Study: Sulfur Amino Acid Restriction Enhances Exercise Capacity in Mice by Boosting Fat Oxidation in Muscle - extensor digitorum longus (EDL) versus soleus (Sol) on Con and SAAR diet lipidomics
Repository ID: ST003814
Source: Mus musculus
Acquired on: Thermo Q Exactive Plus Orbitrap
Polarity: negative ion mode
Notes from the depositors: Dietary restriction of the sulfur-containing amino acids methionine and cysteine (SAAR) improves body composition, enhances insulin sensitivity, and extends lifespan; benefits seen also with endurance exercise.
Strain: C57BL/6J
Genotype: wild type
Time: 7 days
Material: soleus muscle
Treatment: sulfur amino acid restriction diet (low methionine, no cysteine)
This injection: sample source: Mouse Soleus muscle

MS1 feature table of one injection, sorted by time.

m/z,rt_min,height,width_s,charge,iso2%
643.438,10.74,2.0e4,9,-,-
387.166,10.74,1.8e4,11,-,-
329.249,10.77,1.6e5,10,1,-
388.211,10.77,8.4e4,11,-,-
629.456,10.77,6.4e4,10,-,-
443.194,10.77,4.8e4,16,-,-
441.267,10.77,4.5e4,10,-,-
483.314,10.77,3.3e4,10,-,-
945.574,10.77,3.1e4,7,-,-
381.246,10.77,2.9e4,6,-,-
481.113,10.77,2.9e4,7,-,-
259.082,10.77,2.6e4,36,-,-
443.228,10.77,2.1e4,6,-,-
399.221,10.79,1.3e5,14,1,-
361.192,10.79,1.1e5,13,-,-
525.198,10.79,3.9e4,6,-,-
355.322,10.79,3.5e4,26,-,-
363.189,10.79,3.4e4,7,-,-
489.250,10.79,3.3e4,61,-,-
661.542,10.81,1.8e5,7,-,-
393.278,10.81,1.5e5,7,-,-
325.275,10.81,8.0e4,11,-,-
539.468,10.81,2.7e4,14,-,-
313.239,10.84,9.9e4,21,-,-
761.591,10.84,6.6e4,8,-,-
387.203,10.84,4.4e4,21,-,-
283.119,10.84,4.4e4,6,-,-
265.849,10.84,3.9e4,44,-,-
464.074,10.86,2.0e5,16,-,-
466.071,10.86,1.8e5,16,-,-
484.213,10.86,1.5e5,13,-,-
663.458,10.86,1.1e5,7,-,-
257.103,10.86,1.0e5,15,-,-
431.194,10.86,9.5e4,7,-,-
758.946,10.86,8.7e4,18,-,-
299.186,10.86,8.4e4,14,-,-
281.176,10.86,7.9e4,14,-,-
267.124,10.86,3.9e4,30,-,-
413.221,10.86,2.8e4,8,-,-
451.379,10.86,2.5e4,13,-,-
